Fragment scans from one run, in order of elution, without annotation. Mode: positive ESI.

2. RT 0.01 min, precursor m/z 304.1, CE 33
strong (>30%): 286.8
medium (5-30%): 199.1

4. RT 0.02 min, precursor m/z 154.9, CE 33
strong (>30%): 137.0 135.9
medium (5-30%): 109.0 154.9
weak (<5%): 110.0 138.1 94.9 127.0 121.9 108.0

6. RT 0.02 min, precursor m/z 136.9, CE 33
strong (>30%): 118.8
weak (<5%): 137.0 117.8

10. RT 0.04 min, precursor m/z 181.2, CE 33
strong (>30%): 133.9 133.0 135.0
medium (5-30%): 163.1 162.1 164.1
weak (<5%): 132.1 136.0 161.1

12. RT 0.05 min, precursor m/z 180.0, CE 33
strong (>30%): 163.1 132.9 134.0
medium (5-30%): 162.0 160.9 146.8 135.0 131.9 151.0
weak (<5%): 123.0

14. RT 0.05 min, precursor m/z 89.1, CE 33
strong (>30%): 88.9
medium (5-30%): 60.8

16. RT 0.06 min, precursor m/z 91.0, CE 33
strong (>30%): 90.9
medium (5-30%): 72.8
weak (<5%): 62.0 60.8 62.9 74.0

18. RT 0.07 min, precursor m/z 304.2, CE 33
strong (>30%): 286.9
medium (5-30%): 199.1
weak (<5%): 285.4

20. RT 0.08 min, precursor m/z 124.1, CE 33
strong (>30%): 106.9 123.8
medium (5-30%): 67.9
weak (<5%): 106.0 78.9 95.0

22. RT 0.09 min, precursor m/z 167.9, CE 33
strong (>30%): 149.9 151.1 148.9 120.9
medium (5-30%): 122.1 139.0 140.0 123.1
weak (<5%): 134.9 168.0

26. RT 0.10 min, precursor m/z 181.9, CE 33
strong (>30%): 133.9 132.9 135.0
medium (5-30%): 164.0 163.2
weak (<5%): 136.0 165.0 162.0 161.0 148.9

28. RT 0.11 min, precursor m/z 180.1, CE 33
strong (>30%): 163.1 134.0 132.9
medium (5-30%): 135.1 162.2 132.1 161.1 151.1
weak (<5%): 123.0 146.9

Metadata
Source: Nicotiana tabacum
This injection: material: leaf; method: LC-MS positive ion mode, Thermo LTQ; strain: White Burley
Data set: M-CMV infected Nicotiana tabacum
